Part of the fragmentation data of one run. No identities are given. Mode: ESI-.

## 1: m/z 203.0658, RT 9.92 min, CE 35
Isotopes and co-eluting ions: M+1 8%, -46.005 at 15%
  59.0123   4
  70.0281   2
  86.0230   2
  88.0387   14
  96.0441   2
  113.0703   2
  114.0545   5
  115.0536   2
  115.0860   100
  115.1220   2
  141.0652   11
  145.0606   1
  157.0605   2
  159.0759   47
  159.1120   9
  185.0553   9
  203.0658   13

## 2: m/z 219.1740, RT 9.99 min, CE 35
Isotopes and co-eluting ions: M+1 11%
  219.0943   1
  219.1155   1
  219.1306   1
  219.1742   100
  219.2662   1

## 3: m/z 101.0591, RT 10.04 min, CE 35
  56.9943   78
  59.0516   2
  60.9916   46
  71.0124   3
  73.0279   3
  99.0413   4
  101.0591   100

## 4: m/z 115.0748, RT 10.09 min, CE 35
  53.0751   3
  59.0124   6
  68.9942   11
  71.0123   100
  71.0489   22
  72.0438   6
  74.0233   8
  94.9976   4
  115.0748   57

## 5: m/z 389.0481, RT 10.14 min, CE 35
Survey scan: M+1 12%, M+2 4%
  88.0388   1
  96.9352   2
  96.9584   100
  96.9853   2
  157.0964   1
  159.1122   2
  273.0717   2
  291.0823   3

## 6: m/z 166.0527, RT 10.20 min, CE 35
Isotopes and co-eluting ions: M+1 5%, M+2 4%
  68.9941   19
  78.9574   20
  79.9557   35
  80.9635   3
  122.0231   1
  122.0310   2
  122.9658   1
  166.0526   100

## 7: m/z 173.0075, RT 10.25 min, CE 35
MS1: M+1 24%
  85.0058   2
  85.0279   100
  86.0312   8
  111.0071   9
  129.0175   14
  130.0210   2
  154.9463   1
  173.0078   1

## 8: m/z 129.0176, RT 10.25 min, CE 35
  58.9924   42
  59.0124   2
  68.9942   35
  85.0279   100
  85.0482   2
  86.0312   11
  129.0168   6

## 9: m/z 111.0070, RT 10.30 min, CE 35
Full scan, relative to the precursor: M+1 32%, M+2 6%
  58.0225   10
  68.9942   100
  85.0281   12
  107.9887   11

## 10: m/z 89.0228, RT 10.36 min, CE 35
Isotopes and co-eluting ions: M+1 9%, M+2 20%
  60.0614   1
  60.9915   8
  71.0123   4
  73.0099   4
  89.0228   100

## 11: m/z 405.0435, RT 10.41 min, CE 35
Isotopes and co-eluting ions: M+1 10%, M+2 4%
  74.0232   5
  75.0072   12
  86.0232   3
  88.0387   3
  96.9344   1
  96.9584   100
  96.9853   2
  100.0387   6
  127.0856   1
  129.0653   10
  135.0547   1
  143.0809   11
  145.0968   6
  155.0445   3
  157.0966   21
  171.0758   11
  185.9706   1
  197.0551   5
  198.0941   1
  215.0661   22
  307.0735   2
  330.1096   2

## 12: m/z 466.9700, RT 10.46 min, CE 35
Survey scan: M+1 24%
  59.9837   5
  61.0524   6
  67.0087   5
  73.9942   8
  96.9587   12
  114.9500   10
  133.8912   8
  156.9254   23
  161.8887   7
  174.9357   100
  225.0340   10
  251.0146   23
  369.0056   22

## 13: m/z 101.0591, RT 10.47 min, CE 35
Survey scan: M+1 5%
  56.9943   90
  60.9916   53
  71.0123   4
  73.0280   4
  86.0742   2
  99.0408   3
  101.0591   100

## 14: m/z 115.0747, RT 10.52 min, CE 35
  68.9940   11
  71.0122   100
  71.0485   21
  72.0437   7
  95.9246   5
  100.9038   6
  115.0748   69

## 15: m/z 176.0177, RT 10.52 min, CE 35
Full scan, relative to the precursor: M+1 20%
  62.0944   2
  75.0338   3
  78.9574   26
  86.0312   20
  87.0116   3
  87.0346   100
  88.0380   66
  96.9587   21
  113.0137   7
  114.0175   14
  131.0242   6
  132.0280   14
  132.0650   3
  147.0077   3
  157.9244   6
  158.9223   12

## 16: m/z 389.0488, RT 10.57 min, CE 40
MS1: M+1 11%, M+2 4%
  88.0388   2
  96.9346   2
  96.9584   100
  96.9858   2
  157.0969   2
  159.1121   4
  201.0865   1
  273.0715   1
  291.0821   2

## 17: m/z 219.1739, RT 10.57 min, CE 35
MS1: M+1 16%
  96.9584   2
  98.9542   2
  219.1741   100

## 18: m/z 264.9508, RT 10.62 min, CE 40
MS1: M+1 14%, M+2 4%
  78.9574   96
  96.9678   8
  122.9835   15
  132.1585   1
  136.9627   13
  141.0084   1
  148.9628   10
  158.9237   12
  166.9734   100
  176.9343   22
  184.9841   4

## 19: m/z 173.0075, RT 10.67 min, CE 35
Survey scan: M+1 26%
  67.0173   1
  85.0278   100
  85.0490   2
  86.0312   9
  111.0071   44
  112.0105   4
  129.0175   12
  130.0212   1
  154.9460   7
  154.9584   1
  173.0074   1

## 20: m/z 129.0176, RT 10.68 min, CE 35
  53.8963   1
  58.9923   47
  68.9942   41
  85.0278   100
  85.0495   2
  86.0312   13
  123.0559   2
  129.0168   8

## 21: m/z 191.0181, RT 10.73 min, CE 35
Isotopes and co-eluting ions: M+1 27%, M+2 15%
  57.0331   4
  67.0173   1
  85.0279   30
  86.0310   3
  87.0071   45
  88.0105   4
  111.0071   100
  111.0374   2
  112.0105   13
  129.0176   6
  191.0181   7

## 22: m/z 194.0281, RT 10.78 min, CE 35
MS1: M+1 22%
  58.0363   2
  59.0397   6
  86.0312   5
  87.0070   3
  87.0346   28
  88.0104   25
  88.0379   17
  89.0139   35
  90.0172   14
  96.9582   2
  96.9679   3
  111.0070   1
  112.0103   6
  113.0138   53
  113.0465   1
  113.9884   1
  114.0171   100
  114.0504   2
  115.0205   5
  131.0240   4
  132.0274   7
  158.0081   2
  176.0172   2
  194.0279   10

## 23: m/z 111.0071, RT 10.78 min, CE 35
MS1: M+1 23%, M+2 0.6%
  55.0543   1
  67.0173   41
  68.0205   2
  83.0123   2
  111.0071   100

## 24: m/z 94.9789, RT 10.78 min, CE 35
  76.9684   100
  77.9678   1
  94.9789   63

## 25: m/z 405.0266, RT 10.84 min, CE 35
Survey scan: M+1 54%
  57.0331   1
  85.0279   12
  87.0071   20
  110.9737   1
  111.0071   100
  111.0370   2
  129.0175   7
  173.0076   6
  191.0181   61

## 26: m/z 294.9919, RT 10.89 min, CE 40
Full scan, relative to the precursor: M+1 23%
  77.0524   1
  78.9575   3
  82.0219   1
  85.0278   4
  110.9748   1
  111.0071   100
  111.0363   2
  112.0106   6
  129.0181   3
  136.9863   3
  138.9856   3
  154.9970   10
  155.0143   2
  158.9262   1
  199.0047   4
  232.9750   2

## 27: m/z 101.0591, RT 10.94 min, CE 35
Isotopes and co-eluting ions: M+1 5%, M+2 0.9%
  56.9942   100
  57.0330   4
  60.9915   51
  71.0122   3
  73.0277   3
  99.0409   6
  101.0591   89

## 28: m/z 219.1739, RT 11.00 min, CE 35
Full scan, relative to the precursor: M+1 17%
  219.0770   1
  219.1156   1
  219.1382   1
  219.1740   100
  219.2202   1
  219.2580   1

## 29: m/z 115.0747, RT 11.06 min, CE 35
  59.0125   8
  65.9462   7
  68.9942   14
  71.0123   100
  71.0488   16
  72.0440   9
  73.9322   6
  80.0043   6
  115.0748   67

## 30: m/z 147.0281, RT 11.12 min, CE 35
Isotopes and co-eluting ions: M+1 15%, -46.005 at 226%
  59.0122   37
  85.0277   92
  87.0071   100
  147.0281   56

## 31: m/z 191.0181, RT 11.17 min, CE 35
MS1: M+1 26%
  57.0330   2
  72.9915   6
  73.0279   5
  85.0278   34
  86.0313   3
  87.0071   31
  88.0106   2
  99.0069   1
  101.0227   1
  110.9782   1
  111.0071   100
  111.0404   2
  112.0105   12
  117.0176   11
  129.0177   10
  154.9972   8
  156.0008   1
  173.0074   9
  191.0178   7

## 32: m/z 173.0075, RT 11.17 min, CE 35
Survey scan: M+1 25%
  81.1011   3
  85.0280   24
  91.0372   3
  111.0072   100
  111.0799   8
  112.0103   12
  124.1642   4
  154.9458   98
  154.9585   36
  154.9973   10
  155.9450   8

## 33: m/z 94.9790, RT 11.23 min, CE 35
  76.9684   100
  76.9885   1
  94.9789   64

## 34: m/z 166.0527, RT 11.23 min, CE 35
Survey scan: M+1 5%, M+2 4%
  56.9943   1
  60.9916   2
  68.9942   15
  79.9557   34
  79.9761   1
  80.9635   3
  122.0312   1
  122.9657   4
  140.9763   2
  166.0527   100

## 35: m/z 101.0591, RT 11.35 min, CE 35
  56.9943   100
  60.9916   54
  73.0279   2
  99.0414   4
  101.0591   73

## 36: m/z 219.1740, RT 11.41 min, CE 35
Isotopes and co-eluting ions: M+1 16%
  219.0815   1
  219.1278   1
  219.1741   100
  219.2104   1
  219.2553   1

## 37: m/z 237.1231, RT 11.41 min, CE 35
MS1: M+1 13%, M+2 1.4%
  59.0121   2
  78.9574   6
  131.0812   2
  159.8920   3
  166.0524   11
  193.1329   18
  200.8988   4
  218.9104   7
  219.0923   2
  237.1232   100

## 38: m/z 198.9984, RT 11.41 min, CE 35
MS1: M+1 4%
  58.9923   20
  68.9941   27
  78.9575   7
  128.9952   100
  129.0337   2
  130.9908   2
  133.8446   1
  146.9860   14
  157.0970   4
  159.1124   13
  180.9414   3

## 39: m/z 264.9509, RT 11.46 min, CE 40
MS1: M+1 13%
  59.0182   1
  78.9369   1
  78.9574   83
  96.9583   2
  96.9679   7
  118.0386   1
  122.9835   13
  136.9628   11
  148.9629   10
  158.9239   14
  159.1125   6
  166.9229   2
  166.9734   100
  167.0305   1
  176.9339   18
  184.9841   3
  198.9342   2
  220.1892   1

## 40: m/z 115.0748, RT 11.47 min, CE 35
  68.9944   14
  71.0123   100
  71.0489   17
  115.0748   58

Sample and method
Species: Mus musculus
MS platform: Thermo Q Exactive Orbitrap
Health: normal pregnancy (euglycemic)
Time: embryonic day 10
Material: maternal serum
Treatment: 13C-glucose infusion of dam for 3 hours
Genotype: wild type dam
Sample: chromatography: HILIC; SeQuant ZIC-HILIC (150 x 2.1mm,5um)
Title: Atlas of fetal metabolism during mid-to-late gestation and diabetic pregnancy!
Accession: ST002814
